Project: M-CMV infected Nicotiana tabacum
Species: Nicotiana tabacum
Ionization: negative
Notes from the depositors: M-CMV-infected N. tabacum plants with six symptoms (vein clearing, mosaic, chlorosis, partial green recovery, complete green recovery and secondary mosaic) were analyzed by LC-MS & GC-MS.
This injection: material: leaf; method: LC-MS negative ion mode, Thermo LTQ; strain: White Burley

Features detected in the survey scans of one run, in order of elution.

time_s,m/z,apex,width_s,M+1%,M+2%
165,350.2,6.6e2,3,-,-
165,382.2,4.8e2,5,-,-
166,489.3,5.0e2,5,-,-
166,347.1,2.2e3,3,30,-
166,428.3,5.5e2,4,-,-
167,303.2,1.2e3,4,-,-
167,533.3,9.1e2,2,-,-
167,521.1,7.8e2,3,-,-
167,670.2,7.6e2,3,58,-
167,685.0,7.4e2,2,-,-
167,502.1,6.6e2,3,-,-
167,586.3,4.7e2,2,-,-
167,220.5,1.4e3,3,-,-
167,501.1,7.7e2,3,-,-
167,500.3,5.0e2,3,-,-
168,549.2,3.8e3,2,25,-
168,441.1,1.6e3,2,26,27
168,395.1,1.2e3,3,-,-
168,144.2,1.2e3,24,-,-
168,282.3,6.5e2,3,-,-
168,694.8,5.4e2,6,-,-
168,748.8,4.8e2,3,-,-
168,714.4,4.7e2,5,-,-
168,387.3,1.0e3,3,-,-
168,548.4,7.2e2,5,-,-
168,460.4,6.8e2,3,-,-
168,272.5,6.3e2,15,-,-
168,463.4,5.4e2,3,-,-
168,440.6,5.0e2,5,-,-
169,467.2,7.3e2,4,-,-
169,264.5,6.9e2,9,-,-
169,696.4,6.7e2,5,-,-
169,547.1,5.0e2,7,-,-
169,329.2,1.4e3,4,-,-
169,330.2,6.4e2,4,-,-
169,535.3,6.1e2,4,-,-
169,396.2,4.8e2,8,-,-
169,593.3,4.8e2,8,-,-
170,514.9,9.9e2,3,50,-
170,258.9,8.3e2,34,-,-
170,267.0,7.8e2,13,-,-
170,160.2,7.1e2,7,-,-
170,86.2,6.5e2,11,-,-
170,369.2,4.8e2,4,-,-
170,203.1,2.0e3,4,-,-
170,279.2,1.2e3,24,-,-
170,453.3,1.0e3,5,33,-
170,425.2,6.7e2,9,-,-
170,400.8,6.5e2,3,-,-
170,394.3,4.9e2,3,-,-
170,274.9,4.8e2,5,-,-
171,507.3,1.7e3,3,32,17
171,536.9,1.1e3,4,-,-
171,164.0,3.6e3,4,-,-
171,250.7,2.2e3,14,-,-
171,249.1,1.5e3,10,-,-
171,395.1,1.1e3,2,-,-
171,264.9,7.2e2,5,-,-
171,233.1,6.8e2,30,-,-
171,411.1,4.7e2,3,-,-
172,263.1,2.4e3,2,-,-
172,303.1,2.3e3,2,23,-
172,413.1,8.2e2,4,-,-
172,248.3,7.8e2,3,-,-
172,326.1,6.1e2,5,-,-
172,217.1,5.4e2,12,-,-
172,473.0,1.5e3,2,-,-
172,701.4,8.3e2,3,-,-
172,272.9,7.8e2,6,-,-
173,258.6,8.1e2,4,-,-
173,670.4,7.9e2,3,-,-
173,499.0,6.3e2,4,-,-
173,397.2,6.2e2,2,-,-
173,430.3,5.7e2,7,-,-
173,515.4,5.1e2,5,-,-
173,295.1,4.7e2,12,-,-
173,836.8,1.9e3,2,-,-
173,206.3,1.4e3,3,-,-
173,793.4,9.4e2,2,-,-
173,334.1,8.2e2,4,-,-
173,371.2,6.6e2,4,-,-
173,494.5,5.5e2,4,-,-
173,418.1,4.7e2,3,-,-
174,387.0,3.1e3,3,33,-
174,299.1,1.4e3,3,-,-
174,220.4,8.8e2,4,-,-
174,893.5,7.3e2,4,-,-
174,433.3,4.9e2,4,-,-
174,313.0,4.8e2,6,-,-
174,409.2,4.7e2,5,-,-
174,229.1,3.1e3,3,-,-
174,205.2,9.8e2,3,-,-
174,450.1,8.3e2,3,-,-
174,335.2,4.6e2,7,-,-
175,708.4,1.0e3,2,-,-
175,462.4,8.3e2,3,-,-
175,333.2,7.4e2,4,-,-
175,379.3,4.3e3,2,32,-
175,305.2,1.7e3,4,-,-
175,281.3,1.7e3,5,-,-
175,386.4,1.7e3,4,-,-
175,495.1,1.6e3,3,-,-
175,415.2,1.6e3,2,-,-
175,716.6,1.5e3,4,-,-
175,389.2,1.4e3,5,43,-
175,493.4,1.3e3,3,-,-
175,405.2,8.7e2,10,-,-
175,504.2,8.5e2,5,-,-
175,506.3,7.9e2,5,-,-
175,204.2,7.4e2,10,-,-
175,466.3,7.4e2,5,-,-
175,714.4,7.3e2,4,-,-
175,564.3,7.2e2,3,-,-
175,567.3,5.8e2,4,-,-
175,818.4,5.8e2,9,-,-
175,658.3,5.8e2,4,-,-
175,647.3,5.4e2,4,-,-
175,533.1,4.8e2,3,-,-
176,284.1,3.5e3,4,-,-
176,578.3,2.7e3,3,35,-
176,363.2,2.7e3,2,26,-
176,716.2,1.3e3,3,-,-
176,285.1,1.3e3,3,-,-
176,498.1,1.1e3,3,-,-
176,296.1,1.0e3,3,-,-
176,365.3,1.0e3,2,-,-
176,491.3,9.9e2,5,-,-
176,953.4,9.2e2,2,-,-
176,259.2,8.6e2,5,-,-
176,577.4,8.1e2,3,-,-
176,569.3,7.3e2,3,-,-
176,586.2,7.2e2,3,-,-
176,383.4,7.1e2,6,-,-
176,492.3,6.9e2,4,-,-
176,507.1,5.9e2,4,-,-
176,293.3,3.9e3,2,22,-
176,622.3,3.5e3,2,35,-
176,150.3,1.8e3,3,-,-
176,843.1,1.7e3,2,41,-
176,841.1,1.6e3,3,54,-
176,259.9,1.5e3,3,-,-
176,373.2,1.2e3,4,-,-
176,216.2,9.3e2,4,-,-
176,298.2,8.0e2,4,-,-
176,374.2,7.3e2,4,-,-
176,272.2,7.3e2,3,-,-
176,544.5,6.9e2,3,-,-
176,563.3,6.3e2,6,-,-
176,571.2,6.3e2,4,-,-
176,286.2,6.1e2,3,-,-
176,434.4,6.0e2,5,-,-
176,536.0,3.7e3,2,25,29
176,467.3,3.1e3,2,-,-
176,175.3,2.9e3,2,-,-
176,642.0,2.8e3,2,-,-
176,439.2,2.8e3,2,30,-
176,859.0,2.6e3,2,-,-
176,640.1,2.5e3,2,44,-
176,510.6,1.6e3,3,27,-
176,542.2,1.3e3,2,-,-
176,698.3,1.2e3,3,43,-
176,453.0,1.2e3,3,-,-
176,624.1,1.1e3,2,-,-
176,373.7,1.1e3,5,-,-
176,538.8,9.6e2,4,-,-
176,861.1,9.0e2,3,-,-
176,258.1,8.8e2,4,-,-
176,570.1,8.6e2,3,-,-
176,693.3,8.0e2,4,-,-
176,512.4,7.9e2,2,-,-
176,749.9,7.5e2,3,-,-
176,435.3,7.2e2,7,-,-
176,501.2,6.9e2,4,-,-
176,454.4,6.6e2,6,-,-
176,850.0,6.5e2,2,-,-
176,455.2,6.3e2,4,-,-
176,509.2,5.9e2,3,-,-
176,368.4,5.5e2,5,-,-
176,546.1,5.2e2,4,-,-
176,288.2,4.5e2,3,-,-
177,385.2,3.6e3,3,-,-
177,347.3,2.6e3,2,-,-
177,322.2,1.7e3,2,32,-
177,329.8,1.3e3,4,-,-
177,238.1,1.3e3,3,-,-
177,384.2,1.1e3,5,-,-
177,300.2,1.0e3,13,-,-
177,543.3,9.8e2,3,-,-
177,343.4,9.7e2,3,29,-
177,520.8,9.7e2,3,-,-
177,839.2,8.7e2,5,-,-
177,522.3,8.0e2,4,-,-
177,451.2,7.9e2,6,-,-
177,869.3,7.7e2,6,-,-
177,490.5,7.7e2,3,-,-
177,871.4,7.5e2,2,-,-
177,693.6,7.0e2,5,-,-
177,362.1,6.9e2,4,-,-
177,485.2,6.7e2,3,-,-
177,407.3,5.2e2,3,-,-
177,644.1,4.9e2,2,-,-
177,458.3,4.6e2,7,-,-
177,438.2,1.0e3,5,-,-
177,315.3,9.1e2,8,-,-
177,316.1,8.8e2,5,-,-
177,361.4,7.5e2,4,-,-
177,709.4,6.8e2,5,-,-
177,813.4,5.7e2,4,-,-
177,751.4,4.7e2,5,-,-
177,673.3,4.6e2,3,-,-
178,464.1,3.2e3,4,26,-
178,447.2,1.4e3,4,-,-
178,724.3,6.9e2,3,60,-
178,414.4,2.2e3,3,-,-
178,254.5,1.7e3,4,-,-
178,614.2,1.3e3,2,31,-
178,206.2,8.8e2,2,-,-
178,303.2,7.4e2,5,-,-
178,587.1,7.1e2,3,-,-
178,565.3,6.1e2,6,-,-
178,412.2,5.7e2,8,-,-
178,647.3,5.3e2,4,-,-
178,533.2,5.1e2,3,-,-
179,593.3,2.2e3,2,36,24
179,519.2,1.2e3,4,38,-
179,659.3,1.1e3,3,39,-
179,377.1,1.0e3,3,-,-
179,744.2,1.0e3,3,-,-
179,670.2,6.7e2,3,-,-
179,727.2,6.5e2,4,-,-
179,477.4,5.4e2,4,-,-
179,838.3,5.1e2,10,-,-
179,741.1,5.0e2,3,-,-
179,222.3,9.4e2,5,-,-
179,698.4,9.1e2,3,-,-
179,479.2,8.0e2,4,51,-
179,154.2,6.0e2,5,-,-
179,858.4,5.9e2,3,-,-
179,719.4,5.4e2,6,-,-
179,388.2,4.8e2,3,-,-
180,366.2,3.4e3,3,28,9
180,429.1,2.0e3,2,29,-
180,111.0,9.8e2,7,-,-
180,330.4,8.8e2,3,-,-
180,290.9,6.3e2,4,-,-
180,554.9,6.1e2,6,-,-
180,160.1,5.6e2,8,-,-
180,409.1,4.5e2,4,-,-
181,250.2,1.6e3,8,-,-
181,228.2,7.9e2,12,-,-
181,353.3,5.6e2,7,-,-
181,714.4,4.6e2,7,-,-
181,887.4,1.7e3,2,40,-
181,390.3,4.7e2,6,-,-
181,494.4,4.5e2,5,-,-
182,205.1,2.0e3,3,-,-
182,341.1,1.2e3,3,-,-
182,220.2,1.0e3,10,-,-
182,365.3,4.9e2,6,-,-
182,215.1,3.5e3,3,20,13
182,375.2,1.3e3,3,22,-
182,871.3,1.1e3,3,-,-
182,411.2,8.7e2,4,-,-
182,397.2,7.3e2,3,-,-
182,287.1,7.0e2,3,-,-
182,414.1,5.5e2,5,-,-
183,392.7,4.7e2,5,-,-
183,403.3,2.2e3,4,-,-
183,357.3,1.6e3,3,27,-
183,98.1,1.1e3,21,-,-
184,781.3,2.1e3,2,-,-
184,836.4,1.1e3,4,-,-
184,821.2,9.1e2,2,-,-
184,467.2,8.8e2,4,-,-
184,370.1,6.1e2,4,-,-
184,485.3,3.1e3,2,31,15
184,144.3,2.3e3,4,-,-
184,413.2,1.1e3,5,-,-
184,372.3,7.5e2,5,-,-
184,369.0,5.7e2,4,-,-
184,767.4,5.6e2,8,-,-
185,350.2,4.0e3,3,20,-
185,684.3,1.9e3,2,-,-
185,551.3,1.9e3,2,48,23
185,667.3,1.1e3,3,36,-
185,670.3,9.9e2,4,57,-
185,263.1,7.3e2,3,-,-
185,666.5,5.3e2,4,-,-
185,396.2,5.2e2,3,-,-
185,324.5,5.2e2,3,-,-
185,613.7,4.9e2,4,-,-
185,342.7,1.9e3,2,-,-
185,448.2,1.6e3,3,-,-
185,725.4,1.4e3,3,60,-
185,421.3,1.4e3,2,37,-
185,724.4,1.3e3,2,-,-
185,708.3,1.2e3,2,50,-
185,249.1,1.2e3,14,-,-
185,264.4,7.6e2,13,-,-
185,447.5,7.4e2,6,-,-
185,503.4,5.0e2,3,-,-
186,445.2,2.2e3,2,26,-
186,341.2,2.1e3,2,-,-
186,415.2,8.3e2,3,44,-
186,319.5,8.1e2,6,-,-
186,730.4,7.6e2,4,54,-
186,437.4,7.3e2,2,-,-
186,638.5,4.8e2,8,46,-
186,345.2,4.7e2,8,-,-
186,478.4,5.9e2,3,-,-
186,548.5,5.6e2,3,-,-
186,273.0,5.6e2,12,-,-
187,250.9,1.6e3,8,-,-
187,683.1,8.4e2,3,-,-
187,261.1,6.3e2,7,-,-
187,481.2,1.2e3,5,27,27
187,479.3,1.1e3,3,-,-
187,819.1,7.1e2,2,-,-
188,453.0,7.4e2,2,36,-
188,429.4,7.1e2,2,-,-
188,471.2,6.7e2,4,-,-
188,425.2,5.8e2,3,-,-
189,214.2,2.4e3,2,-,-
189,386.5,1.3e3,3,-,-
189,450.1,1.2e3,2,39,-
189,853.4,1.1e3,3,48,-
189,423.3,6.6e2,6,-,-
189,523.4,5.7e2,4,-,-
189,567.2,6.6e2,4,-,-
189,851.6,5.0e2,5,-,-
190,361.3,9.8e2,5,38,-
190,335.3,6.8e2,3,-,-
190,366.3,6.2e2,3,-,-
190,300.2,6.0e2,5,-,-
190,837.4,1.7e3,3,-,-
190,480.4,7.9e2,4,-,-
190,417.4,7.7e2,4,-,-
190,393.4,7.0e2,1,-,-
190,359.3,7.0e2,4,-,-
190,391.2,5.5e2,9,-,-
190,492.3,4.8e2,2,-,-
190,770.1,4.4e3,2,25,-
190,768.0,4.3e3,2,35,-
190,511.1,4.0e3,2,24,11
190,998.8,3.8e3,2,31,-
190,777.0,3.1e3,3,-,-
190,996.8,3.0e3,1,-,-
190,754.1,2.7e3,1,-,-
190,673.3,2.6e3,2,50,21
190,684.3,2.3e3,2,-,-
190,766.1,2.2e3,2,19,-
190,280.1,1.9e3,2,-,-
190,305.0,1.9e3,2,-,-
190,429.1,1.8e3,2,-,-
190,772.1,1.7e3,2,39,-
190,752.1,1.4e3,2,60,-
190,774.0,1.4e3,2,-,-
190,307.1,1.2e3,4,-,-
190,521.2,1.1e3,2,39,-
190,756.1,1.1e3,3,-,-
190,435.4,8.2e2,4,-,-
190,375.4,7.4e2,2,-,-
190,444.3,6.0e2,2,-,-
190,302.2,5.7e2,5,-,-
190,676.3,5.7e2,3,-,-
190,644.0,5.3e2,3,-,-
190,498.4,4.7e2,2,-,-
190,601.2,4.7e2,7,-,-
190,545.3,4.7e2,8,-,-
191,625.0,3.6e3,2,49,-
191,327.1,3.0e3,3,-,-
191,939.3,1.9e3,2,48,-
191,277.9,1.7e3,3,-,-
191,515.4,9.3e2,3,-,-
191,282.1,8.2e2,2,-,-
191,529.2,7.7e2,3,-,-
191,316.1,7.4e2,4,-,-
191,750.1,7.1e2,3,-,-
191,632.1,6.7e2,3,-,-
191,585.3,6.2e2,3,-,-
191,786.5,6.1e2,2,-,-
191,428.3,5.0e2,8,-,-
191,588.2,4.9e2,2,-,-
191,791.8,4.6e2,2,-,-
191,627.0,3.5e3,2,-,-
191,350.2,1.9e3,2,-,-
191,776.2,9.3e2,5,-,-
191,709.4,7.0e2,2,-,-
191,419.4,6.9e2,4,-,-
191,710.4,5.9e2,3,-,-
191,634.4,5.8e2,3,-,-
191,314.0,5.6e2,4,-,-
191,470.3,5.5e2,4,-,-
191,527.1,5.3e2,7,-,-
191,656.2,5.2e2,5,-,-
191,628.9,5.0e2,7,-,-
192,226.1,2.6e3,2,-,-
192,228.2,1.2e3,2,-,-
192,670.3,9.3e2,4,-,-
192,317.5,9.3e2,21,-,-
